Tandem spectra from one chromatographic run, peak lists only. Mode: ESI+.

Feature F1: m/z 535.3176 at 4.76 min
535.3098 = 100, 533.3433 = 5, 533.3140 = 5, 464.2909 = 9, 463.2879 = 33, 462.2699 = 9, 411.2950 = 9, 410.2925 = 24, 409.3116 = 5, 337.2552 = 4, 249.1890 = 10, 144.1064 = 6, 126.0265 = 12, 85.0334 = 4

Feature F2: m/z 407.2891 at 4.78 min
371.2600 = 73, 353.2500 = 100, 335.2400 = 36, 325.2549 = 66, 307.2443 = 29, 245.1582 = 32, 213.1673 = 87, 199.1506 = 47, 159.1214 = 27, 157.1054 = 27, 147.1202 = 28, 145.1054 = 44, 133.1052 = 27, 107.0904 = 27

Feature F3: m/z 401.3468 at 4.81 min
399.2396 = 20, 384.3165 = 45, 383.3297 = 76, 367.3032 = 27, 366.3042 = 100, 365.3185 = 26, 348.2927 = 44, 331.2128 = 23, 267.2348 = 20, 228.0491 = 14, 119.0902 = 13, 109.1059 = 20, 95.0898 = 15, 72.0871 = 26

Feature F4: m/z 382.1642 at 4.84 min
380.2483 = 4, 367.1817 = 7, 251.1174 = 15, 250.1153 = 83, 195.0547 = 6, 194.0527 = 24, 184.0490 = 7, 183.0580 = 9, 182.0531 = 100, 145.1067 = 5, 134.0506 = 5, 121.1048 = 3, 110.0763 = 3, 84.0873 = 4

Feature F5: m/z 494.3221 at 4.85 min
491.2797 = 17, 397.2719 = 18, 376.2181 = 20, 367.1313 = 34, 331.0830 = 25, 330.2097 = 48, 313.1862 = 42, 312.1984 = 100, 287.1671 = 32, 258.1868 = 17, 204.0683 = 69, 180.1060 = 36, 161.0630 = 21, 136.0803 = 17

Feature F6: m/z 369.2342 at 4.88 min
355.2657 = 100, 261.1890 = 16, 227.1823 = 17, 213.1655 = 23, 211.1515 = 14, 187.1514 = 13, 159.1204 = 23, 157.1044 = 15, 147.1208 = 20, 145.1052 = 23, 133.1053 = 20, 131.0908 = 14, 119.0899 = 14, 107.0890 = 13

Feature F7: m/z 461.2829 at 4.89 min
391.2587 = 3, 390.2569 = 22, 389.2536 = 100, 331.2108 = 2

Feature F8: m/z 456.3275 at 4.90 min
454.3322 = 6, 389.2531 = 100, 351.1880 = 2, 331.2130 = 1, 228.0504 = 2, 189.1162 = 4, 175.1360 = 3, 156.0808 = 2, 132.0781 = 8, 131.0747 = 79, 117.0945 = 4, 110.0748 = 3, 103.0797 = 15, 59.0568 = 2

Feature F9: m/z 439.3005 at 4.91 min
400.3309 = 9, 379.2144 = 12, 278.1852 = 12, 277.1835 = 47, 249.1889 = 8, 144.1060 = 16, 144.0485 = 9, 137.0637 = 16, 135.1209 = 9, 132.0773 = 11, 131.0746 = 100, 123.0486 = 60, 103.0786 = 24, 85.0342 = 30

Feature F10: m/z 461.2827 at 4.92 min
391.2592 = 3, 390.2571 = 23, 389.2534 = 100, 331.2114 = 1

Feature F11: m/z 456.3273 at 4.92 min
454.3298 = 4, 389.2534 = 100, 369.1977 = 2, 351.1841 = 2, 331.2104 = 2, 309.0897 = 1, 189.1175 = 3, 175.1363 = 3, 156.0813 = 3, 132.0785 = 8, 131.0748 = 70, 117.0955 = 4, 110.0757 = 2, 103.0799 = 15

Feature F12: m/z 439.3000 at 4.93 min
382.3231 = 6, 379.2115 = 7, 353.2515 = 6, 308.0709 = 12, 277.1826 = 32, 249.1886 = 6, 159.1194 = 6, 151.0811 = 6, 137.0635 = 39, 132.0795 = 8, 131.0745 = 100, 123.0483 = 22, 103.0807 = 24, 85.0337 = 10

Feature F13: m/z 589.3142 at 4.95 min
467.2383 = 24, 466.2354 = 100, 465.2260 = 48, 464.2198 = 49, 447.2167 = 4, 422.2420 = 4, 421.2384 = 10, 406.2139 = 9, 392.1991 = 7, 349.2135 = 3, 348.2090 = 10, 346.1943 = 4, 300.1452 = 4, 299.1417 = 24

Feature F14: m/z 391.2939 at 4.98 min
373.2758 = 26, 356.2689 = 24, 355.2658 = 100, 261.1877 = 44, 247.1722 = 38, 207.1417 = 46, 161.1364 = 55, 159.1213 = 37, 147.1208 = 75, 145.1056 = 30, 133.1052 = 53, 119.0897 = 33, 107.0904 = 37, 105.0741 = 28

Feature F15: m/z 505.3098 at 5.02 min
503.3044 = 8, 503.2627 = 4, 447.2903 = 8, 435.2887 = 4, 434.2834 = 26, 433.2788 = 100, 373.2772 = 8, 371.2592 = 4, 356.2684 = 4, 355.2643 = 19, 200.0951 = 4, 149.0988 = 5, 147.1219 = 6, 107.0898 = 4

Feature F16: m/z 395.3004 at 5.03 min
377.2826 = 100, 360.2589 = 43, 359.2718 = 81, 330.2451 = 94, 273.1873 = 55, 255.1768 = 30, 245.1932 = 56, 203.1102 = 29, 175.1155 = 42, 175.0787 = 46, 163.0798 = 56, 161.1002 = 31, 151.0793 = 49, 147.0842 = 65

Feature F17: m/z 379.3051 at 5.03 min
362.2719 = 100, 361.2882 = 69, 344.2597 = 78, 263.2043 = 29, 255.1773 = 30, 245.1929 = 46, 131.0895 = 25, 119.0898 = 27, 113.0644 = 29, 109.1061 = 26, 95.0893 = 38, 93.0744 = 25, 81.0756 = 26, 72.0864 = 49

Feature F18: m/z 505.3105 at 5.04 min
503.3334 = 11, 503.2913 = 15, 503.2408 = 8, 447.2962 = 34, 434.2839 = 15, 433.2788 = 100, 373.2760 = 12, 356.2675 = 10, 355.2655 = 35, 227.1420 = 28, 204.0509 = 9, 133.1046 = 11, 115.0915 = 19, 98.0660 = 14

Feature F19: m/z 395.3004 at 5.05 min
377.2823 = 100, 360.2595 = 52, 359.2715 = 90, 330.2458 = 100, 273.1877 = 55, 255.1772 = 31, 245.1924 = 69, 227.1821 = 30, 203.1099 = 31, 175.1150 = 40, 175.0786 = 49, 163.0797 = 59, 151.0799 = 48, 147.0843 = 65

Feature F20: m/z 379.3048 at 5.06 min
377.2302 = 24, 362.2728 = 84, 361.2855 = 59, 344.2613 = 100, 245.1944 = 28, 149.1378 = 26, 147.1213 = 24, 133.1059 = 28, 129.0746 = 24, 119.0896 = 23, 109.1055 = 34, 107.0902 = 24, 95.0905 = 29, 72.0867 = 55

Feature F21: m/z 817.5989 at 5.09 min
391.2863 = 4, 375.2823 = 2, 374.2794 = 18, 373.2761 = 66, 357.2716 = 3, 356.2688 = 28, 355.2656 = 100, 343.2656 = 2, 338.2583 = 3, 337.2550 = 10, 319.2442 = 2, 313.2188 = 3, 161.1363 = 2, 159.1211 = 5

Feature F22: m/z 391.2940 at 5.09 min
356.2690 = 25, 355.2652 = 100, 337.2557 = 24, 213.1667 = 16, 199.1513 = 18, 177.1311 = 15, 173.1364 = 23, 161.1364 = 32, 159.1209 = 61, 149.1358 = 16, 147.1211 = 34, 145.1053 = 20, 135.1210 = 24, 133.1055 = 22

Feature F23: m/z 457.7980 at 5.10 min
448.2455 = 9, 445.2055 = 13, 431.2650 = 16, 389.2530 = 100, 356.2694 = 11, 355.2686 = 25, 297.1945 = 9, 161.1395 = 11, 159.1221 = 15, 149.0995 = 32, 133.1063 = 12, 131.0752 = 23, 121.1071 = 10, 119.0894 = 9

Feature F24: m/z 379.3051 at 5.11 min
362.2896 = 20, 361.2872 = 100, 345.2636 = 21, 344.2602 = 98, 273.1874 = 37, 255.1771 = 21, 245.1929 = 36, 203.1091 = 19, 175.1152 = 21, 175.0784 = 33, 163.0791 = 34, 161.1003 = 19, 151.0791 = 23, 147.0842 = 40

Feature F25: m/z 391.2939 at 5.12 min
356.2687 = 23, 355.2654 = 100, 337.2547 = 36, 213.1669 = 16, 199.1514 = 18, 175.1519 = 13, 173.1360 = 21, 161.1362 = 34, 159.1205 = 60, 147.1208 = 32, 145.1052 = 22, 135.1210 = 23, 133.1053 = 20, 121.1051 = 15

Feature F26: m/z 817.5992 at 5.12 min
391.2858 = 4, 375.2825 = 2, 374.2791 = 19, 373.2757 = 66, 357.2720 = 3, 356.2683 = 27, 355.2653 = 100, 343.2650 = 2, 338.2585 = 3, 337.2550 = 12, 319.2442 = 2, 313.2181 = 2, 161.1364 = 3, 159.1208 = 5

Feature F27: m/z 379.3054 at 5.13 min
361.2873 = 94, 345.2634 = 21, 344.2606 = 100, 273.1874 = 37, 255.1768 = 23, 245.1929 = 38, 227.1821 = 19, 185.0993 = 19, 175.1152 = 26, 175.0791 = 35, 163.0793 = 42, 161.0998 = 24, 151.0792 = 30, 147.0842 = 47

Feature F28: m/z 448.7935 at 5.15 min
447.2417 = 100, 446.4019 = 13, 445.2259 = 29, 430.2343 = 11, 429.2315 = 42, 411.2216 = 18, 373.2745 = 11, 356.2676 = 19, 355.2655 = 66, 161.1367 = 16, 159.1196 = 27, 147.1213 = 11, 145.1056 = 14, 133.1043 = 11

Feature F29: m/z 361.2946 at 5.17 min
344.2608 = 36, 341.3175 = 45, 325.2969 = 19, 324.2919 = 100, 273.1880 = 18, 245.1913 = 18, 175.1157 = 17, 175.0787 = 23, 163.0802 = 28, 151.0803 = 22, 147.0846 = 22, 135.0847 = 18, 123.1215 = 19, 81.0765 = 15

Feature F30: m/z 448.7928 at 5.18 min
447.2444 = 100, 445.2271 = 42, 429.2342 = 55, 427.2177 = 24, 411.2254 = 21, 355.2652 = 62, 337.2565 = 14, 271.2092 = 24, 161.1373 = 27, 159.1211 = 42, 149.1358 = 14, 147.1208 = 18, 145.1046 = 18, 133.1054 = 14

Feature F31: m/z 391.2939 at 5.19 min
356.2684 = 28, 355.2655 = 100, 353.2500 = 28, 337.2558 = 26, 335.2398 = 22, 199.1517 = 23, 185.1364 = 20, 173.1364 = 25, 161.1367 = 35, 159.1205 = 60, 147.1207 = 39, 145.1051 = 29, 135.1210 = 30, 133.1051 = 34

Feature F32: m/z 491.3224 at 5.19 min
474.3057 = 42, 473.3019 = 100, 465.2558 = 48, 447.2443 = 26, 405.2418 = 35, 404.2328 = 31, 360.2200 = 19, 327.1967 = 37, 256.1772 = 18, 255.1738 = 88, 183.1881 = 36, 130.0905 = 36, 128.0748 = 26, 84.0863 = 25

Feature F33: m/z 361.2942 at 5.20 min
344.2629 = 8, 342.3107 = 10, 341.3187 = 40, 325.2964 = 22, 324.2927 = 100, 306.2826 = 11, 245.1937 = 5, 147.1231 = 7, 147.0840 = 6, 123.1205 = 5, 109.1065 = 9, 95.0902 = 6, 81.0760 = 5, 72.0861 = 12

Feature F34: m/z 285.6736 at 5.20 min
269.1100 = 11, 233.1330 = 34, 224.1283 = 100, 215.1233 = 66, 206.1179 = 44, 200.1194 = 13, 197.1127 = 13, 196.1128 = 13, 187.1096 = 12, 161.1366 = 10, 159.1210 = 19, 147.1217 = 11, 131.0899 = 10, 105.0743 = 13

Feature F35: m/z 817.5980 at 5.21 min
407.2817 = 6, 391.2865 = 12, 389.2714 = 11, 374.2800 = 22, 373.2763 = 79, 372.2628 = 4, 371.2612 = 15, 357.2731 = 4, 356.2690 = 26, 355.2656 = 100, 353.2497 = 12, 338.2577 = 4, 337.2549 = 12, 159.1207 = 5

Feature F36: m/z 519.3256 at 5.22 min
517.3485 = 3, 464.2850 = 2, 449.3011 = 5, 448.2977 = 24, 447.2940 = 100, 389.2518 = 2, 328.2036 = 3, 310.1842 = 1, 227.1575 = 2, 215.1218 = 3, 197.1312 = 2, 197.1110 = 2, 171.0961 = 1, 131.0740 = 1

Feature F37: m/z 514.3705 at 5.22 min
512.2716 = 6, 464.2857 = 3, 447.2933 = 77, 415.2203 = 2, 259.1799 = 2, 247.1572 = 2, 189.1156 = 6, 175.1374 = 5, 162.1174 = 2, 132.0779 = 7, 131.0743 = 100, 117.0950 = 6, 103.0803 = 16, 59.0565 = 2

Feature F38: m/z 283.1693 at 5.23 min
271.1230 = 12, 233.1324 = 32, 224.1276 = 100, 215.1230 = 80, 206.1171 = 39, 203.1055 = 14, 200.1166 = 13, 197.1105 = 12, 196.0995 = 18, 161.1371 = 12, 159.1212 = 22, 147.1203 = 14, 145.1052 = 13, 107.0902 = 14

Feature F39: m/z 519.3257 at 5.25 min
517.3500 = 3, 449.2991 = 4, 448.2978 = 26, 447.2944 = 100, 389.2529 = 2

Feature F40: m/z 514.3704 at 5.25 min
447.2951 = 82, 389.2528 = 2, 287.1786 = 5, 260.1864 = 2, 259.1838 = 15, 247.1564 = 2, 189.1154 = 5, 175.1377 = 5, 146.1012 = 2, 132.0775 = 8, 131.0745 = 100, 117.0956 = 6, 112.1164 = 4, 103.0800 = 21

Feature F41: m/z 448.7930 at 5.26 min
447.2429 = 100, 446.2688 = 28, 437.2741 = 6, 430.2357 = 7, 429.2328 = 27, 411.2214 = 9, 356.2697 = 10, 355.2653 = 30, 253.1933 = 18, 216.1095 = 6, 161.1360 = 7, 159.1210 = 11, 140.1111 = 44, 124.0800 = 56

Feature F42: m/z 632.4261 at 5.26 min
623.9144 = 10, 483.2634 = 14, 465.2528 = 36, 448.2464 = 23, 447.2430 = 81, 446.2813 = 13, 429.2333 = 25, 419.2664 = 12, 410.2614 = 14, 373.2759 = 35, 356.2680 = 27, 355.2647 = 100, 337.2547 = 14, 159.1201 = 14

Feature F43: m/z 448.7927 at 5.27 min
447.2437 = 94, 446.2673 = 40, 430.2374 = 7, 429.2320 = 32, 411.2234 = 11, 356.2673 = 10, 355.2661 = 37, 253.1942 = 34, 216.1086 = 8, 161.1360 = 9, 159.1206 = 19, 140.1112 = 67, 125.0835 = 8, 124.0801 = 100

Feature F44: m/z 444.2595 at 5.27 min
429.2351 = 5, 355.2622 = 4, 279.1720 = 7, 253.1927 = 13, 252.1824 = 9, 251.1787 = 43, 235.1459 = 6, 207.1530 = 14, 166.0887 = 4, 140.1111 = 33, 139.0998 = 9, 138.0954 = 100, 124.0799 = 34, 122.0644 = 17

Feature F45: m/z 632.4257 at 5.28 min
483.2630 = 16, 466.2559 = 10, 465.2522 = 41, 448.2451 = 17, 447.2439 = 76, 446.2818 = 13, 429.2329 = 22, 410.2611 = 11, 391.2865 = 13, 373.2769 = 30, 356.2678 = 28, 355.2646 = 100, 337.2566 = 13, 159.1224 = 14

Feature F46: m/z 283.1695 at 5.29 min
233.1327 = 37, 224.1279 = 100, 215.1234 = 77, 206.1180 = 42, 200.1162 = 16, 197.1124 = 13, 196.0973 = 15, 161.1377 = 14, 159.1210 = 19, 147.1201 = 12, 133.1057 = 14, 131.0899 = 12, 95.0902 = 12, 81.0754 = 14

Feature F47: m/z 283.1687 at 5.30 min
233.1327 = 37, 224.1285 = 100, 215.1229 = 67, 206.1180 = 41, 200.1149 = 13, 196.1152 = 13, 196.0997 = 13, 187.0956 = 12, 161.1372 = 14, 159.1212 = 23, 147.1208 = 12, 145.1045 = 14, 105.0738 = 13, 95.0906 = 17

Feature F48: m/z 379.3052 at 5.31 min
377.2281 = 36, 364.2898 = 40, 363.3040 = 42, 361.2892 = 100, 346.2758 = 82, 344.2604 = 80, 245.1938 = 48, 227.1868 = 33, 175.0777 = 41, 163.0790 = 41, 151.0799 = 45, 147.1212 = 33, 147.0841 = 61, 72.0867 = 38

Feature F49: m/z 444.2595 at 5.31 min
429.2273 = 9, 314.1431 = 8, 279.1771 = 7, 253.1922 = 12, 252.1836 = 8, 251.1787 = 54, 207.1507 = 15, 159.1211 = 13, 149.1019 = 10, 140.1110 = 30, 139.0991 = 9, 138.0953 = 100, 124.0803 = 33, 122.0640 = 20

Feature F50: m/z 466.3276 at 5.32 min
448.2457 = 6, 447.2443 = 31, 429.2339 = 7, 408.2481 = 6, 407.2444 = 18, 355.2654 = 7, 306.2172 = 24, 305.2137 = 85, 277.2191 = 23, 163.0797 = 7, 144.1062 = 15, 124.0508 = 8, 123.0483 = 100, 85.0335 = 51

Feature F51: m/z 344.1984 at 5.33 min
273.1687 = 7, 258.1584 = 8, 240.1978 = 8, 240.1504 = 10, 239.1495 = 100, 223.1717 = 8, 222.1886 = 28, 187.0420 = 8, 155.1467 = 7, 139.0246 = 8, 119.0895 = 8, 107.0896 = 7, 95.0901 = 7, 93.0744 = 8

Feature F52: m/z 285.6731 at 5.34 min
242.1375 = 11, 233.1344 = 38, 224.1286 = 100, 215.1231 = 74, 206.1176 = 39, 200.1180 = 13, 197.1126 = 14, 196.0994 = 17, 161.1355 = 11, 159.1222 = 17, 147.1201 = 11, 133.1056 = 14, 105.0757 = 12, 95.0909 = 17

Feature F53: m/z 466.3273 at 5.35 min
448.2475 = 11, 447.2408 = 44, 429.2314 = 14, 407.2453 = 14, 355.2643 = 16, 306.2170 = 21, 305.2134 = 85, 277.2199 = 23, 163.0785 = 9, 159.1205 = 8, 144.1062 = 15, 124.0518 = 8, 123.0482 = 100, 85.0334 = 58

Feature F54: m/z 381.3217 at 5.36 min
364.3043 = 22, 363.3032 = 92, 347.2795 = 23, 346.2765 = 100, 292.2299 = 35, 275.2040 = 48, 257.1938 = 17, 247.2097 = 14, 177.0957 = 12, 175.1138 = 14, 163.0790 = 48, 151.0789 = 52, 149.1007 = 12, 135.0842 = 18

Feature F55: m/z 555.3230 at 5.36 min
553.2970 = 33, 426.2690 = 20, 394.2992 = 22, 333.2095 = 44, 189.1668 = 79, 164.0415 = 34, 144.1064 = 64, 133.1044 = 26, 130.0905 = 20, 130.0536 = 100, 122.0319 = 27, 119.0891 = 44, 105.0738 = 26, 85.0333 = 62

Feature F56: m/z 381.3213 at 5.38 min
364.3066 = 19, 363.3025 = 92, 347.2788 = 21, 346.2758 = 100, 292.2301 = 37, 275.2036 = 40, 257.1935 = 21, 247.2096 = 13, 175.1151 = 17, 165.0941 = 17, 163.0790 = 57, 151.0788 = 71, 149.0999 = 16, 135.0844 = 19

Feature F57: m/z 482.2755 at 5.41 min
354.2052 = 15, 353.2017 = 68, 336.1956 = 18, 335.1913 = 100, 317.1820 = 32, 290.1965 = 12, 289.1939 = 40, 245.1669 = 14, 241.1585 = 29, 188.1469 = 28, 176.1108 = 51, 169.1369 = 10, 162.1151 = 10, 158.0993 = 19

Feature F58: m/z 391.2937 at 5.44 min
373.2765 = 21, 356.2680 = 27, 355.2650 = 100, 247.1725 = 19, 231.1772 = 23, 213.1663 = 29, 207.1417 = 26, 161.1364 = 47, 159.1207 = 27, 147.1208 = 48, 145.1046 = 21, 133.1050 = 30, 119.0899 = 20, 105.0747 = 17

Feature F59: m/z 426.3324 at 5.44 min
374.2787 = 14, 373.2758 = 49, 356.2683 = 24, 355.2651 = 100, 337.2549 = 7, 261.1874 = 10, 247.1724 = 15, 213.1669 = 11, 207.1420 = 8, 199.1522 = 6, 161.1364 = 11, 159.1205 = 10, 147.1206 = 13, 145.1051 = 7

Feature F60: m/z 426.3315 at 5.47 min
411.2216 = 6, 374.2801 = 7, 373.2758 = 22, 356.2682 = 25, 355.2652 = 100, 337.2547 = 5, 261.1874 = 5, 247.1723 = 9, 245.1570 = 6, 213.1670 = 7, 161.1366 = 6, 159.1203 = 6, 147.1203 = 7, 145.1052 = 5

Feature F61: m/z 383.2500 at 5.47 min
381.2583 = 14, 367.3340 = 59, 363.3014 = 52, 351.3122 = 18, 350.3079 = 100, 347.2794 = 14, 346.2760 = 64, 292.2292 = 29, 275.2042 = 30, 175.1156 = 15, 163.0786 = 29, 151.0790 = 30, 145.1059 = 17, 95.0904 = 18

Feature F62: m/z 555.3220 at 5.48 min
378.2650 = 21, 334.2120 = 25, 333.2078 = 100, 274.1134 = 26, 203.1828 = 24, 189.1671 = 39, 183.0686 = 23, 164.0411 = 21, 144.1054 = 55, 133.1052 = 18, 130.0900 = 43, 122.0313 = 32, 119.0896 = 22, 85.0332 = 84

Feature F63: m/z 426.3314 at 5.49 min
411.2211 = 6, 373.2758 = 15, 356.2686 = 27, 355.2655 = 100, 337.2548 = 5, 261.1885 = 5, 247.1713 = 6, 245.1564 = 8, 213.1660 = 10, 199.1515 = 6, 161.1364 = 4, 159.1207 = 7, 147.1203 = 6, 145.1048 = 5

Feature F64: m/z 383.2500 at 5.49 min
381.3143 = 18, 367.3330 = 74, 363.3019 = 64, 350.3067 = 100, 347.2773 = 23, 346.2760 = 99, 292.2304 = 22, 275.2028 = 33, 163.0787 = 46, 151.0794 = 78, 135.0848 = 25, 121.1064 = 20, 107.0897 = 20, 72.0860 = 27

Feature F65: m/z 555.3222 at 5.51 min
334.2112 = 27, 333.2079 = 100, 274.1140 = 25, 203.1837 = 22, 189.1676 = 30, 183.0693 = 31, 164.0422 = 20, 144.1053 = 53, 133.1043 = 28, 131.0750 = 23, 130.0903 = 55, 122.0310 = 29, 119.0900 = 23, 85.0334 = 90

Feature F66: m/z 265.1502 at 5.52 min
233.1321 = 41, 224.1280 = 100, 215.1230 = 34, 206.1175 = 21, 203.0652 = 15, 196.0961 = 15, 170.0808 = 33, 169.0730 = 22, 159.1196 = 15, 149.1001 = 15, 147.1210 = 15, 107.0907 = 20, 105.0738 = 22, 81.0757 = 16

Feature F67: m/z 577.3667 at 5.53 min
507.3406 = 5, 506.3393 = 28, 505.3351 = 100, 142.9410 = 2, 131.0747 = 2

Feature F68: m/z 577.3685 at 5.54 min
507.3425 = 5, 506.3385 = 28, 505.3357 = 100, 447.2945 = 2, 131.0737 = 2

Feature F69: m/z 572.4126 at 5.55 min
555.3726 = 2, 505.3353 = 48, 489.2881 = 3, 471.2796 = 3, 455.3092 = 2, 248.1610 = 1, 247.1564 = 3, 189.1165 = 8, 175.1365 = 5, 132.0777 = 7, 131.0743 = 100, 117.0953 = 9, 115.0809 = 2, 103.0799 = 14

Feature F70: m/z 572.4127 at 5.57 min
555.3781 = 1, 505.3348 = 50, 489.2888 = 1, 471.2807 = 2, 247.1574 = 3, 233.1794 = 2, 189.1160 = 8, 175.1368 = 4, 132.0781 = 8, 131.0741 = 100, 117.0954 = 6, 103.0800 = 18, 85.0693 = 2, 59.0564 = 1

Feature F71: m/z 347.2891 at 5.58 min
279.2346 = 100, 261.2230 = 63, 243.2124 = 25, 161.1353 = 29, 147.1215 = 26, 135.1212 = 52, 133.1049 = 29, 123.1206 = 30, 121.1050 = 52, 109.1055 = 57, 107.0898 = 33, 95.0902 = 83, 91.0583 = 34, 81.0750 = 49

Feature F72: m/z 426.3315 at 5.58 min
373.2744 = 25, 357.2725 = 6, 356.2677 = 23, 355.2648 = 100, 337.2557 = 5, 247.1740 = 6, 245.1565 = 7, 227.1816 = 6, 213.1687 = 7, 161.1355 = 6, 159.1224 = 8, 147.1210 = 7, 145.1051 = 8, 107.0915 = 6

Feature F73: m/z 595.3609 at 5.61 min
593.3275 = 3, 471.2689 = 1, 470.2650 = 3, 469.2550 = 2, 468.2507 = 6, 345.1820 = 2, 344.1736 = 5, 343.1664 = 6, 305.1870 = 3, 304.1764 = 9, 303.1725 = 50, 181.1084 = 11, 180.1054 = 100, 124.0801 = 5

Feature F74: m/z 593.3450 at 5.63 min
591.3364 = 1, 470.2652 = 4, 469.2546 = 2, 468.2495 = 6, 345.1812 = 2, 344.1732 = 5, 343.1667 = 8, 305.1849 = 2, 304.1757 = 10, 303.1727 = 53, 181.1083 = 12, 180.1054 = 100, 166.0908 = 1, 124.0792 = 4

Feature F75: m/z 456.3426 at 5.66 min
379.2501 = 33, 361.2393 = 22, 351.2531 = 27, 278.2212 = 20, 277.2193 = 75, 259.2095 = 23, 189.1309 = 24, 161.1344 = 25, 149.0999 = 64, 147.1202 = 26, 144.1063 = 31, 135.1201 = 42, 121.1053 = 48, 85.0334 = 100

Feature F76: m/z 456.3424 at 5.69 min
379.2479 = 24, 361.2393 = 20, 278.2251 = 24, 277.2184 = 86, 161.1368 = 26, 159.1207 = 23, 149.0997 = 94, 147.1210 = 31, 144.1060 = 28, 135.1206 = 33, 133.1049 = 27, 121.1065 = 41, 109.1053 = 21, 85.0337 = 100

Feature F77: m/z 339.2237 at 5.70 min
282.0290 = 7, 242.0730 = 6, 240.0540 = 11, 230.0481 = 9, 229.0546 = 12, 228.0503 = 100, 194.0617 = 7, 180.1057 = 42, 159.1218 = 6, 135.1239 = 5, 133.1035 = 6, 119.0893 = 6, 95.0905 = 5, 93.0772 = 7

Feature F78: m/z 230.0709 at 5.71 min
215.0432 = 11, 203.0387 = 7, 202.0711 = 7, 202.0348 = 100, 197.0850 = 8, 184.0780 = 5, 184.0227 = 4, 174.0400 = 25, 170.0621 = 7, 169.0564 = 45, 158.0635 = 31, 156.0844 = 9, 130.0326 = 20, 115.0597 = 5

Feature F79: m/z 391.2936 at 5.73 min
355.2661 = 100, 353.2514 = 37, 337.2548 = 43, 327.2714 = 45, 309.2603 = 44, 215.1835 = 46, 199.1520 = 42, 161.1367 = 59, 159.1206 = 57, 147.1205 = 68, 145.1058 = 45, 133.1050 = 48, 119.0897 = 39, 107.0901 = 34

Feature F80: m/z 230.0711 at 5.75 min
228.0547 = 12, 203.0391 = 11, 202.0715 = 14, 202.0347 = 100, 197.0862 = 17, 184.0803 = 9, 174.0411 = 25, 170.0610 = 16, 169.0569 = 53, 160.0790 = 9, 159.0318 = 13, 158.0632 = 41, 130.0347 = 14, 115.0571 = 16

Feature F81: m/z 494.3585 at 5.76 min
436.2803 = 7, 435.2755 = 24, 351.2553 = 4, 334.2479 = 30, 333.2448 = 98, 306.2539 = 5, 305.2510 = 22, 163.0788 = 6, 149.0635 = 5, 144.1060 = 16, 137.0643 = 6, 124.0519 = 8, 123.0485 = 100, 85.0338 = 61

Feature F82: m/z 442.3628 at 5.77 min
263.2404 = 7, 189.1320 = 7, 149.1369 = 6, 149.1003 = 11, 147.1203 = 8, 145.1074 = 6, 144.1059 = 28, 133.1047 = 6, 123.1206 = 6, 121.1061 = 6, 109.1061 = 6, 97.1058 = 6, 95.0906 = 9, 85.0335 = 100

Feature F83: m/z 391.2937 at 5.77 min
356.2693 = 28, 355.2663 = 100, 353.2507 = 34, 337.2561 = 24, 327.2701 = 27, 309.2646 = 24, 161.1360 = 34, 159.1207 = 95, 147.1212 = 55, 145.1041 = 29, 135.1191 = 29, 133.1060 = 38, 119.0892 = 31, 105.0741 = 26

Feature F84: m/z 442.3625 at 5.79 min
369.2794 = 7, 263.2398 = 9, 245.2307 = 5, 161.1368 = 5, 149.0998 = 12, 147.1198 = 7, 144.1057 = 23, 135.1211 = 5, 133.1052 = 8, 121.1057 = 6, 109.1047 = 7, 97.1052 = 5, 95.0906 = 8, 85.0334 = 100

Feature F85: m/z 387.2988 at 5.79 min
369.2813 = 96, 337.2555 = 34, 213.1662 = 40, 199.1518 = 39, 185.1353 = 29, 173.1361 = 48, 161.1360 = 73, 159.1208 = 100, 147.1213 = 72, 145.1055 = 40, 135.1210 = 43, 133.1045 = 49, 131.0888 = 31, 119.0901 = 37

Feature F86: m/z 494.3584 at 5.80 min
436.2787 = 7, 435.2768 = 23, 334.2481 = 24, 333.2445 = 100, 306.2544 = 7, 305.2499 = 22, 165.0941 = 6, 163.0793 = 7, 149.0999 = 11, 144.1060 = 19, 137.0639 = 7, 124.0519 = 9, 123.0480 = 88, 85.0334 = 45

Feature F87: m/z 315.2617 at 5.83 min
261.2226 = 28, 161.1352 = 25, 149.1370 = 25, 147.1206 = 25, 135.1209 = 45, 133.1050 = 33, 123.1202 = 28, 121.1051 = 57, 119.0899 = 27, 109.1059 = 78, 107.0896 = 39, 95.0901 = 100, 93.0743 = 34, 81.0752 = 65

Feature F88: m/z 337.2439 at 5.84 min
335.2210 = 100, 321.2606 = 26, 283.0626 = 81, 279.2151 = 9, 268.1220 = 12, 262.1212 = 9, 238.1153 = 12, 159.1172 = 10, 157.1069 = 18, 131.0912 = 15, 121.1038 = 10, 105.0750 = 13, 95.0907 = 15, 91.0589 = 11

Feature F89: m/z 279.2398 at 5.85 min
271.1248 = 24, 225.1362 = 100, 197.1053 = 25, 177.0910 = 34, 170.0816 = 34, 161.1366 = 23, 147.1203 = 40, 133.1054 = 23, 109.1061 = 27, 107.0895 = 45, 105.0749 = 37, 95.0900 = 44, 93.0749 = 29, 81.0754 = 29

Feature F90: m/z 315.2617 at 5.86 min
161.1364 = 32, 159.1199 = 26, 149.1360 = 25, 147.1209 = 29, 135.1210 = 43, 133.1047 = 33, 123.1208 = 34, 121.1063 = 37, 119.0897 = 30, 109.1054 = 65, 107.0906 = 34, 95.0905 = 100, 93.0755 = 33, 81.0756 = 64

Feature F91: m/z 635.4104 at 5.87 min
565.3850 = 5, 564.3809 = 33, 563.3766 = 100, 131.0744 = 5

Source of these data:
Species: Mus musculus
Acquired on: impact
Extract: 50% methanol
Infection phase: post
Method: LC-MS C18 positive ESI, maXis Impact
Time: day 24 post-infection
Treatment: uninfected control
Health: healthy
Latitude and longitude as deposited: 32.84 N, 117.26 W
Material: feces
Keywords: Chagas, fecal, Trypanosoma cruzi
Repository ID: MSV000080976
